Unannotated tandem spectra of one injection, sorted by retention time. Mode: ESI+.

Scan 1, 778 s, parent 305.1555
m/z 239.0079/4%,303.1360/8%,305.1566/100%

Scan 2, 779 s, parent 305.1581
m/z 183.1151/5%,241.0801/6%,250.1218/4%,262.0981/7%,269.8799/6%,303.1107/3%,303.1405/21%,305.1589/100%

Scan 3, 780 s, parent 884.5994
m/z 118.9675/9%,133.0825/34%,147.0797/14%,233.1844/24%,278.2246/9%,713.4462/100%,714.4534/22%,715.4541/16%,867.5811/12%,884.5952/90%

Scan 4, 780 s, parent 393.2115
m/z 135.0932/5%,237.9785/5%,284.8075/3%,319.1384/5%,347.1597/4%,390.7468/6%,391.1992/6%,391.2442/8%,391.3332/3%,393.2124/100%

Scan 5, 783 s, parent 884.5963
m/z 89.0545/22%,121.0609/16%,133.0819/11%,163.1069/10%,233.1901/12%,713.4456/85%,714.4486/26%,715.4419/10%,867.5801/11%,884.5912/100%

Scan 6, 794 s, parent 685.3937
m/z 117.0846/3%,224.1040/3%,350.8680/3%,449.2846/3%,494.6789/3%,625.3762/4%,674.2112/3%,682.3821/3%,683.4017/11%,685.3979/100%

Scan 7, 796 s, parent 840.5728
m/z 89.0571/18%,133.0817/28%,147.0786/9%,165.0902/11%,233.1887/31%,277.2199/26%,669.4171/38%,670.4122/18%,823.5286/11%,840.5793/100%

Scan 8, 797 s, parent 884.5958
m/z 89.0549/21%,147.0789/10%,211.1259/11%,233.1916/11%,277.2131/19%,713.4459/84%,714.4432/43%,715.4504/14%,867.5597/19%,884.5974/100%

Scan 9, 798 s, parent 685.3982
m/z 181.9471/2%,190.9133/4%,253.1449/2%,257.9296/2%,365.7676/2%,616.9781/3%,625.3949/6%,682.5588/3%,683.4016/17%,685.3979/100%

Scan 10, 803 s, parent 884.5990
m/z 89.0549/20%,177.1114/11%,233.1901/30%,277.2182/14%,713.4415/100%,714.4435/28%,801.4999/20%,817.4244/9%,868.5812/9%,884.5914/87%

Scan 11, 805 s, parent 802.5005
m/z 133.0848/4%,271.1570/5%,303.1340/4%,595.3468/5%,669.4290/5%,729.4120/4%,782.5229/4%,798.5427/9%,799.5405/4%,802.5014/100%

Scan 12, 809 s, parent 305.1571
m/z 290.1242/3%,303.1488/16%,303.2389/3%,305.1563/100%

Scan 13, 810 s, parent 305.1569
m/z 80.9453/3%,190.0141/7%,271.0683/3%,303.1449/20%,305.1568/100%

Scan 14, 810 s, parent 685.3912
m/z 89.0545/4%,294.2051/3%,295.1537/3%,337.1123/3%,478.2694/5%,496.3257/3%,625.3925/3%,667.5275/3%,683.3922/9%,685.3987/100%

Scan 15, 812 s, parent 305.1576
m/z 174.9025/3%,303.1108/4%,303.1338/4%,305.1564/100%

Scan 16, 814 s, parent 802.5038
m/z 171.0662/4%,199.0954/7%,215.0889/5%,391.1929/4%,523.2763/4%,669.4124/7%,729.4100/9%,798.5535/7%,799.5486/5%,802.5027/100%

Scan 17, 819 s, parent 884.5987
m/z 89.0555/12%,133.0831/23%,233.1897/15%,277.2137/15%,581.3829/10%,713.4479/72%,714.4492/50%,715.4603/14%,867.5690/9%,884.5984/100%

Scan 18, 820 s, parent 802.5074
m/z 243.1172/5%,271.1501/3%,284.8707/3%,463.2585/5%,479.2495/5%,551.3073/3%,669.4184/5%,798.5466/9%,799.5388/5%,802.5026/100%

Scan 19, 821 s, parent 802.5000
m/z 171.0588/4%,199.0953/5%,246.1116/5%,287.1394/8%,303.1437/4%,463.2542/6%,669.4333/4%,729.4171/4%,798.5528/6%,802.5026/100%

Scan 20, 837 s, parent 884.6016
m/z 89.0552/67%,133.0849/21%,177.1032/13%,233.1898/29%,277.2157/39%,713.4457/100%,714.4622/23%,757.4802/21%,817.4744/15%,867.5694/17%

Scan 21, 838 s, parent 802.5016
m/z 117.0893/3%,199.0913/4%,271.1546/4%,287.1487/6%,303.1419/5%,669.4171/6%,670.4269/4%,798.5579/7%,799.5582/5%,802.5020/100%

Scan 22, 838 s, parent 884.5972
m/z 87.0403/8%,89.0565/15%,133.0838/18%,177.1121/17%,233.1781/13%,260.1144/9%,277.2180/27%,713.4476/34%,714.4470/27%,884.5966/100%

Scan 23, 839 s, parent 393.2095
m/z 90.9739/6%,158.9606/8%,226.9475/15%,227.9615/10%,262.8825/5%,324.9635/6%,337.1808/10%,390.7549/6%,391.1967/9%,393.2128/100%

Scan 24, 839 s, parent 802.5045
m/z 155.0654/3%,171.0626/3%,185.0828/3%,375.1928/3%,479.2553/4%,669.4310/6%,729.3965/3%,798.5446/6%,799.5551/6%,802.5023/100%

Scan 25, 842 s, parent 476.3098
m/z 89.0520/94%,133.0816/60%,165.0910/63%,254.1380/76%,363.1746/66%,411.2284/81%,459.2755/76%,460.2762/60%,464.8117/100%,467.2841/69%

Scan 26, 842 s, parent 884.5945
m/z 89.0574/23%,147.0796/13%,149.0920/12%,233.1923/15%,277.2164/32%,713.4524/51%,714.4457/34%,757.4850/13%,758.4662/12%,884.5902/100%

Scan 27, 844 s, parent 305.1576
m/z 80.9430/4%,158.9603/4%,162.9967/5%,236.9925/4%,303.1460/15%,305.1583/100%

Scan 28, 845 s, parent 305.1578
m/z 113.0547/5%,279.0108/5%,302.9604/5%,303.1392/10%,305.1585/100%

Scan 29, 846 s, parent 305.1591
m/z 91.0562/4%,158.9617/5%,190.0240/4%,303.1452/6%,305.1546/100%

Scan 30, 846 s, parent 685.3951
m/z 218.9140/2%,283.2323/2%,409.2857/2%,582.3683/2%,625.3907/3%,649.9457/2%,682.4034/2%,683.3577/3%,683.4009/10%,685.3979/100%

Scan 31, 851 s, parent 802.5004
m/z 243.1197/3%,278.2172/4%,287.1447/4%,331.1739/4%,375.2119/6%,669.4240/7%,729.4026/4%,798.5594/10%,799.5605/7%,802.5037/100%

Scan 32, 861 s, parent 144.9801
m/z 121.9639/100%,123.9618/13%,131.9569/16%,133.9552/4%,144.9795/74%

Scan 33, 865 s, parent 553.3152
m/z 80.9441/4%,164.0758/3%,298.3569/5%,550.6338/8%,551.2801/5%,551.3231/31%,551.3633/6%,551.4279/4%,551.6357/9%,553.3184/100%

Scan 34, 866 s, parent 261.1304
m/z 259.8914/6%,260.1234/9%,261.0909/11%,261.1307/100%,261.2167/7%

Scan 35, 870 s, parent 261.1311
m/z 260.0233/4%,260.1408/10%,261.1299/100%,261.1661/6%,261.2363/6%

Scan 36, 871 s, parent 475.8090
m/z 89.0546/78%,133.0870/93%,210.1136/100%,276.1560/60%,359.7452/63%,408.7451/85%,459.2800/68%,464.8180/81%,465.3267/56%,467.2866/61%

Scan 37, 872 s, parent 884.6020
m/z 89.0559/21%,121.0640/12%,133.0831/16%,147.0758/6%,148.0768/5%,177.1070/9%,233.1890/17%,277.2176/13%,867.5674/7%,884.6002/100%

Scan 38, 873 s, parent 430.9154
m/z 89.0556/12%,90.9722/21%,158.9611/36%,184.8870/10%,226.9505/100%,252.8820/5%,367.2120/5%,415.2549/20%,415.3052/8%,428.2436/12%

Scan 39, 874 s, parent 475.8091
m/z 89.0558/34%,133.0837/34%,233.1929/29%,411.2286/80%,464.8175/50%,467.2914/67%,467.7964/35%,472.7470/27%,473.3326/32%,475.8090/100%

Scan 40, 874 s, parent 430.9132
m/z 89.0549/12%,90.9733/22%,133.0825/10%,158.9612/42%,226.9510/100%,233.1808/10%,294.9386/24%,362.9347/17%,415.2535/17%,428.2504/9%

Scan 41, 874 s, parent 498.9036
m/z 133.0834/19%,158.9638/57%,226.9538/100%,233.1938/17%,294.9397/20%,433.2345/20%,489.2984/19%,495.3205/16%,496.3230/77%,497.2345/22%

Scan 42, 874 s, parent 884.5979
m/z 89.0560/16%,121.0614/9%,133.0825/9%,135.0785/5%,177.1113/4%,200.9528/5%,226.9535/13%,233.1857/4%,277.2123/11%,884.5986/100%

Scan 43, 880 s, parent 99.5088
m/z 88.9988/11%,97.0051/100%,97.1345/5%,98.0064/14%

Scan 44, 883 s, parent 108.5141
m/z 76.9976/5%,86.9993/100%,90.9425/6%,95.0085/9%,96.0050/35%,105.0112/18%

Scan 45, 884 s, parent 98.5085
m/z 77.9912/9%,87.0011/100%,87.1023/10%,88.9481/7%,96.0055/63%

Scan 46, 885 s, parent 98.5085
m/z 87.0000/95%,88.9464/10%,90.9075/13%,90.9440/10%,96.0063/100%

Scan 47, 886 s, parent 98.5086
m/z 86.0051/19%,87.0016/86%,87.0922/10%,95.0293/22%,96.0059/100%,97.0033/9%

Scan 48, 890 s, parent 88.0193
m/z 77.9966/100%,86.0014/82%

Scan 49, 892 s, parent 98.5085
m/z 77.9967/4%,82.9928/5%,86.0033/4%,86.9998/100%,90.9427/3%,95.0114/5%,96.0057/88%,96.9946/4%

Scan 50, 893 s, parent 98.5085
m/z 77.9930/6%,85.9946/4%,86.9438/3%,86.9996/100%,87.9984/6%,90.9440/11%,95.0091/10%,96.0051/70%,97.0074/4%

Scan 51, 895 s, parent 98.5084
m/z 76.9969/9%,86.9995/82%,88.0005/7%,89.9383/6%,90.9430/7%,95.0054/7%,96.0054/100%,97.0039/5%

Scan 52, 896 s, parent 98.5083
m/z 77.9919/11%,86.9999/100%,88.0005/10%,88.9468/4%,89.9364/6%,90.9434/11%,96.0059/67%,97.0044/14%

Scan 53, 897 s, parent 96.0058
m/z 77.9951/15%,84.9557/3%,86.0026/9%,87.0002/100%,89.9365/2%,90.9459/3%,92.9418/2%,96.0068/36%

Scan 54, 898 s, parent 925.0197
m/z 247.9303/7%,319.9292/4%,321.9278/5%,453.9471/3%,545.9534/5%,565.9689/10%,677.9749/16%,789.9894/19%,922.0085/100%,923.0106/18%

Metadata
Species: Citrus sinensis
MS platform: maXis 4G
Run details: extract: ethanol (100%); material: leaf
Dataset: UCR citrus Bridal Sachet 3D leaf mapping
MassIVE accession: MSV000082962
